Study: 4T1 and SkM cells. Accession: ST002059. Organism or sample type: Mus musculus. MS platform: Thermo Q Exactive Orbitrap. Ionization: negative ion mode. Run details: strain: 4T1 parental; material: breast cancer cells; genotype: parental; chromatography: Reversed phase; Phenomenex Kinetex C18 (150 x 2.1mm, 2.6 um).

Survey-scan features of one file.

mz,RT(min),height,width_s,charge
314.901,0.67,5.5e4,2,-
518.858,0.67,5.0e4,1,-
528.884,0.68,1.0e5,2,-
560.809,0.68,1.0e5,2,-
416.954,0.68,9.8e4,3,-
448.860,0.68,9.5e4,2,-
562.800,0.68,8.6e4,2,-
404.935,0.68,8.0e4,4,-
462.894,0.68,7.6e4,1,-
630.787,0.68,7.1e4,1,-
348.966,0.68,6.6e4,2,-
700.772,0.68,5.0e4,1,-
336.930,0.68,1.0e5,4,-
642.813,0.68,9.0e4,1,-
484.941,0.68,8.1e4,3,-
640.816,0.68,7.6e4,3,-
596.872,0.68,7.5e4,3,-
530.881,0.68,6.9e4,2,-
628.797,0.68,6.0e4,2,-
598.870,0.68,4.9e4,2,-
710.801,0.68,4.8e4,2,-
708.803,0.68,4.7e4,2,-
516.847,0.68,4.6e4,4,-
105.016,0.68,4.3e4,2,-
516.827,0.68,4.2e4,4,-
148.051,0.68,4.1e4,11,-
610.887,0.68,3.6e4,1,-
82.953,0.69,9.8e4,3,-
584.854,0.69,8.3e4,3,-
570.838,0.69,7.8e4,3,-
336.909,0.69,6.4e4,5,-
636.828,0.69,6.1e4,4,-
375.910,0.69,5.4e4,5,-
606.818,0.69,3.8e4,4,-
323.029,0.69,3.2e4,1,-
84.950,0.69,3.2e4,2,-
88.039,0.69,2.7e4,2,-
652.842,0.69,7.6e4,2,-
472.922,0.69,6.9e4,3,-
638.825,0.69,4.6e4,4,-
732.849,0.69,4.0e4,3,-
486.900,0.69,3.6e4,3,-
418.912,0.69,3.4e4,3,-
107.014,0.69,3.3e4,2,-
302.969,0.69,2.6e4,2,-
200.954,0.69,2.3e4,2,-
552.929,0.70,8.2e4,3,-
152.977,0.70,6.1e4,5,-
720.828,0.70,4.3e4,3,-
220.965,0.70,4.0e4,4,-
706.814,0.70,3.2e4,4,-
406.893,0.70,2.7e4,3,-
223.020,0.71,7.9e4,4,-
662.872,0.71,6.6e4,3,-
440.998,0.71,6.5e4,3,-
608.899,0.71,6.1e4,3,-
688.905,0.71,6.0e4,3,-
718.832,0.71,5.3e4,4,-
540.892,0.71,3.9e4,4,-
676.887,0.71,3.9e4,2,-
698.850,0.71,3.5e4,2,-
620.916,0.71,8.6e4,3,-
404.917,0.71,7.3e4,4,-
644.961,0.71,6.5e4,3,-
404.897,0.71,6.4e4,5,-
864.836,0.71,5.4e4,2,-
170.990,0.71,5.1e4,4,-
373.011,0.71,5.0e4,3,-
288.953,0.71,4.8e4,4,-
554.887,0.71,4.2e4,3,-
672.894,0.71,3.8e4,2,-
157.122,0.71,3.7e4,5,-
756.892,0.71,3.5e4,2,-
786.820,0.71,3.2e4,3,-
305.023,0.71,3.0e4,2,-
800.836,0.71,2.7e4,2,-
472.904,0.72,5.9e4,4,-
810.864,0.72,5.0e4,3,-
91.029,0.72,4.6e4,6,-
740.882,0.72,4.3e4,1,-
834.908,0.72,4.1e4,2,-
712.948,0.72,3.9e4,2,-
626.878,0.72,3.5e4,2,-
638.901,0.72,3.4e4,2,-
668.884,0.72,2.8e4,2,-
850.819,0.72,2.5e4,2,-
428.941,0.72,9.9e4,3,-
742.877,0.72,9.5e4,3,-
113.980,0.72,9.3e4,5,-
69.008,0.72,8.8e4,8,-
472.884,0.72,7.9e4,5,-
508.986,0.72,7.8e4,3,-
796.848,0.72,7.8e4,3,-
699.881,0.72,7.4e4,2,-
766.920,0.72,7.2e4,2,-
576.974,0.72,7.2e4,2,-
260.961,0.72,5.8e4,4,-
631.893,0.72,5.7e4,2,-
731.883,0.72,5.1e4,1,-
677.910,0.72,4.5e4,1,-
578.931,0.72,4.3e4,2,-
292.966,0.72,4.2e4,3,-
636.909,0.72,4.2e4,2,-
654.866,0.72,4.2e4,2,-
464.923,0.72,4.2e4,2,-
178.957,0.72,4.2e4,4,-
766.835,0.72,3.9e4,2,-
653.866,0.72,3.3e4,3,-
673.873,0.72,3.1e4,2,-
745.897,0.72,3.0e4,1,-
780.935,0.72,2.9e4,1,-
622.873,0.72,2.8e4,2,-
828.846,0.72,2.7e4,2,-
714.905,0.72,2.5e4,1,-
161.045,0.72,2.5e4,6,-
82.040,0.72,2.2e4,6,-
100.039,0.72,2.2e4,7,-
754.863,0.73,9.9e4,2,-
820.892,0.73,9.6e4,2,-
360.953,0.73,8.8e4,3,-
540.872,0.73,8.6e4,4,-
665.888,0.73,7.8e4,2,-
663.894,0.73,7.8e4,2,-
700.890,0.73,7.3e4,2,-
207.105,0.73,7.2e4,5,-
526.876,0.73,7.2e4,3,-
676.846,0.73,7.1e4,3,-
629.900,0.73,6.5e4,2,-
697.888,0.73,6.4e4,1,-
704.896,0.73,6.1e4,1,-
874.865,0.73,6.0e4,2,-
328.948,0.73,5.6e4,3,-
624.886,0.73,5.6e4,2,-
888.879,0.73,5.5e4,1,-
518.895,0.73,5.4e4,3,-
733.875,0.73,5.4e4,2,-
692.873,0.73,5.3e4,2,-
768.878,0.73,5.2e4,2,-
822.849,0.73,5.1e4,2,-
711.904,0.73,4.9e4,2,-
666.861,0.73,4.7e4,4,-
772.885,0.73,4.6e4,1,-
457.914,0.73,4.3e4,4,-
532.911,0.73,4.2e4,2,-
878.850,0.73,4.0e4,2,-
734.847,0.73,3.9e4,3,-
760.858,0.73,3.8e4,2,-
356.941,0.73,3.6e4,3,-
474.881,0.73,3.6e4,3,-
396.936,0.73,3.5e4,2,-
932.819,0.73,3.4e4,2,-
765.876,0.73,3.2e4,2,-
68.994,0.73,3.2e4,3,-
752.822,0.73,3.1e4,3,-
238.978,0.73,2.7e4,2,-
836.864,0.73,2.7e4,2,-
291.967,0.73,2.4e4,2,-
678.844,0.73,2.4e4,2,-
558.888,0.73,2.3e4,2,-
798.844,0.73,2.0e4,2,-
382.920,0.74,1.0e5,3,-
662.830,0.74,8.0e4,2,-
792.862,0.74,7.8e4,2,-
740.847,0.74,7.0e4,1,-
450.907,0.74,6.9e4,2,-
608.860,0.74,6.7e4,3,-
744.833,0.74,5.3e4,3,-
596.841,0.74,4.4e4,2,-
142.995,0.74,4.0e4,5,-
808.834,0.74,3.9e4,2,-
586.882,0.74,3.3e4,2,-
685.863,0.74,3.1e4,1,-
542.869,0.74,2.7e4,4,-
719.857,0.74,2.5e4,2,-
600.897,0.74,2.4e4,2,-
196.946,0.74,8.5e4,4,-
155.990,0.74,8.4e4,5,-
304.904,0.74,8.2e4,5,-
224.963,0.74,7.0e4,4,-
324.891,0.74,6.9e4,3,-
460.865,0.74,6.1e4,4,-
730.817,0.74,5.7e4,1,-
99.924,0.74,5.6e4,3,-
782.833,0.74,5.5e4,2,-
392.878,0.74,5.4e4,3,-
338.888,0.74,5.0e4,5,-
528.853,0.74,4.9e4,3,-
704.816,0.74,4.6e4,3,-
100.984,0.74,4.2e4,7,-
290.935,0.74,3.0e4,4,-
256.903,0.74,2.9e4,5,-
498.887,0.74,2.5e4,1,-
270.901,0.75,4.9e4,5,-
362.051,0.75,3.5e4,2,-
354.849,0.75,2.7e4,7,-
164.046,0.75,2.3e4,10,-
100.932,0.75,9.7e4,2,-
144.922,0.75,9.0e4,4,-
302.534,0.75,7.3e4,2,-
151.996,0.75,5.0e4,7,-
312.865,0.75,3.4e4,3,-
424.925,0.75,3.1e4,4,-
102.932,0.76,1.0e5,2,-
148.949,0.76,9.9e4,2,-
221.947,0.76,8.1e4,2,-
326.904,0.76,7.7e4,2,-
134.046,0.76,6.7e4,3,-
138.889,0.76,6.6e4,2,-
184.896,0.76,6.5e4,2,-
185.894,0.76,6.5e4,3,-
148.938,0.76,5.8e4,2,-
250.888,0.76,5.6e4,3,-
136.931,0.76,5.3e4,2,-
462.879,0.76,4.6e4,2,-
150.946,0.76,4.5e4,2,-
314.861,0.76,4.3e4,2,-
172.870,0.76,3.9e4,6,-
379.828,0.76,3.8e4,2,-
253.882,0.76,3.8e4,3,-
376.834,0.76,3.7e4,2,-
196.921,0.76,3.6e4,2,-
333.889,0.76,3.3e4,6,-
217.924,0.76,3.2e4,2,-
140.886,0.76,2.8e4,4,-
141.904,0.76,2.7e4,4,-
150.915,0.76,2.5e4,2,-
120.056,0.76,2.2e4,5,-
311.841,0.76,2.2e4,6,-
207.836,0.77,9.3e4,1,-
129.878,0.77,9.2e4,6,-
189.870,0.77,8.5e4,2,-
205.839,0.77,8.2e4,1,-
139.907,0.77,8.0e4,6,-
126.880,0.77,7.9e4,2,-
217.865,0.77,7.8e4,2,-
180.899,0.77,7.7e4,2,-
170.870,0.77,7.7e4,2,-
258.916,0.77,7.6e4,2,-
91.930,0.77,7.3e4,3,-
377.832,0.77,5.7e4,2,-
131.875,0.77,5.4e4,6,-
154.898,0.77,5.2e4,2,-
204.944,0.77,4.8e4,2,-
137.891,0.77,4.4e4,2,-
129.870,0.77,3.6e4,2,-
309.844,0.77,3.4e4,6,-
124.893,0.77,3.3e4,6,-
138.891,0.77,3.0e4,4,-
125.034,0.77,8.9e4,11,-
606.075,0.77,7.8e4,3,-
110.969,0.77,7.3e4,2,-
114.018,0.77,5.3e4,7,-
208.946,0.77,4.5e4,3,-
102.018,0.77,4.3e4,9,-
137.035,0.77,4.3e4,7,-
96.008,0.77,4.1e4,8,-
131.070,0.77,4.0e4,4,-
628.057,0.77,3.2e4,2,-
335.868,0.77,2.8e4,5,-
148.943,0.77,2.6e4,4,-
145.962,0.77,2.4e4,4,-
138.030,0.77,2.4e4,3,-
146.045,0.77,2.2e4,2,-
132.029,0.77,2.2e4,3,-
158.081,0.77,2.2e4,3,-
235.901,0.77,2.1e4,2,-
127.014,0.77,2.1e4,3,-
130.013,0.77,2.0e4,2,-
126.030,0.77,1.8e4,6,-
565.048,0.78,1.0e5,3,-
146.946,0.78,1.0e5,4,-
173.868,0.78,9.2e4,6,-
116.070,0.78,9.2e4,2,-
148.979,0.78,8.7e4,1,-
238.990,0.78,8.3e4,2,-
115.002,0.78,8.3e4,2,-
103.039,0.78,6.5e4,3,-
305.069,0.78,6.4e4,1,-
141.029,0.78,5.2e4,8,-
175.865,0.78,5.1e4,6,-
103.002,0.78,3.8e4,10,-
208.983,0.78,3.5e4,1,-
587.030,0.78,3.2e4,3,-
130.050,0.78,3.0e4,1,-
155.045,0.78,2.8e4,8,-
130.867,0.78,2.8e4,5,-
181.882,0.78,2.7e4,3,-
98.035,0.78,2.1e4,6,-
110.024,0.78,2.0e4,3,-
113.023,0.78,1.9e4,13,-
141.967,0.78,1.8e4,4,-
216.919,0.79,8.9e4,2,-
244.888,0.79,7.0e4,2,-
322.905,0.79,3.6e4,1,-
215.009,0.79,2.7e4,6,-
236.856,0.79,2.7e4,2,-
274.878,0.79,2.6e4,2,-
312.876,0.79,2.5e4,2,-
246.885,0.79,2.2e4,2,-
199.883,0.79,2.0e4,2,-
189.854,0.79,1.9e4,2,-
289.010,0.79,4.4e4,3,-
166.974,0.79,1.4e4,6,-
352.903,0.79,1.1e4,6,-
393.826,0.79,1.1e4,5,-
424.834,0.79,1.1e4,2,-
222.915,0.80,8.1e4,7,-
71.012,0.80,7.9e4,4,-
402.995,0.80,3.4e4,7,-
302.856,0.80,3.4e4,7,-
84.950,0.80,2.9e4,6,-
224.912,0.80,2.8e4,8,-
290.903,0.80,2.8e4,7,-
220.871,0.80,2.6e4,7,-
304.853,0.80,2.2e4,5,-
98.972,0.80,2.1e4,8,-
280.874,0.80,1.8e4,5,-
342.875,0.80,1.5e4,4,-
356.846,0.80,1.4e4,5,-
360.815,0.80,1.1e4,3,-
90.922,0.80,8.2e3,26,-
82.953,0.81,8.5e4,8,-
212.886,0.81,6.7e4,6,-
127.872,0.81,6.7e4,8,-
234.869,0.81,6.5e4,6,-
236.866,0.81,3.9e4,7,-
136.917,0.81,3.2e4,8,-
104.974,0.81,3.0e4,2,-
284.916,0.81,2.9e4,7,-
270.846,0.81,2.7e4,5,-
162.912,0.81,2.5e4,7,-
278.830,0.81,2.4e4,5,-
218.874,0.81,2.4e4,7,-
166.834,0.81,2.2e4,5,-
276.833,0.81,1.7e4,4,-
310.906,0.81,1.5e4,4,-
229.019,0.81,1.5e4,3,-
276.884,0.81,1.4e4,5,-
132.922,0.81,1.3e4,7,-
282.872,0.81,1.3e4,4,-
334.843,0.81,1.1e4,5,-
326.837,0.81,1.0e4,9,-
241.856,0.81,9.4e3,3,-
212.839,0.81,8.4e3,2,-
132.945,0.82,9.2e4,7,-
162.842,0.82,6.1e4,6,-
150.886,0.82,4.0e4,5,-
152.883,0.82,3.9e4,5,-
167.833,0.82,3.5e4,6,-
129.870,0.82,3.2e4,7,-
134.942,0.82,2.8e4,8,-
190.861,0.82,1.7e4,15,-
268.801,0.82,1.6e4,4,-
325.839,0.82,1.5e4,6,-
294.824,0.82,1.5e4,4,-
131.865,0.82,1.5e4,12,-
270.798,0.82,1.2e4,3,-
280.827,0.82,1.1e4,3,-
290.856,0.82,1.0e4,2,-
312.903,0.82,1.0e4,3,-
189.881,0.82,1.0e4,9,-
132.056,0.82,9.5e3,3,-
344.979,0.82,8.5e3,9,-
119.946,0.82,8.4e3,11,-
126.889,0.82,7.7e3,13,-
316.809,0.82,7.4e3,4,-
118.040,0.82,7.0e3,2,-
164.839,0.82,5.5e4,6,-
272.843,0.82,2.9e4,5,-
198.917,0.82,1.8e4,6,-
332.846,0.82,1.8e4,5,-
292.828,0.82,1.6e4,4,-
210.842,0.82,1.5e4,4,-
208.845,0.82,1.4e4,4,-
131.001,0.82,1.3e4,25,-
330.801,0.82,1.3e4,4,-
276.992,0.82,1.3e4,9,-
184.959,0.82,1.2e4,9,-
108.901,0.82,1.2e4,5,-
266.804,0.82,1.1e4,3,-
254.944,0.82,1.1e4,4,-
170.901,0.82,1.1e4,5,-
247.822,0.82,1.1e4,5,-
315.810,0.82,8.4e3,4,-
90.955,0.82,8.0e3,3,-
214.883,0.83,4.5e4,6,-
274.887,0.83,4.4e4,6,-
197.913,0.83,3.0e4,17,-
256.853,0.83,1.8e4,7,-
246.960,0.83,1.8e4,15,-
191.860,0.83,1.4e4,6,-
155.920,0.83,1.2e4,11,-
186.886,0.83,1.2e4,8,-
328.804,0.83,1.1e4,3,-
258.850,0.83,1.1e4,6,-
264.903,0.83,1.1e4,11,-
274.840,0.83,1.1e4,3,-
161.011,0.83,9.5e3,21,-
168.831,0.83,9.1e3,4,-
225.840,0.83,8.9e3,4,-
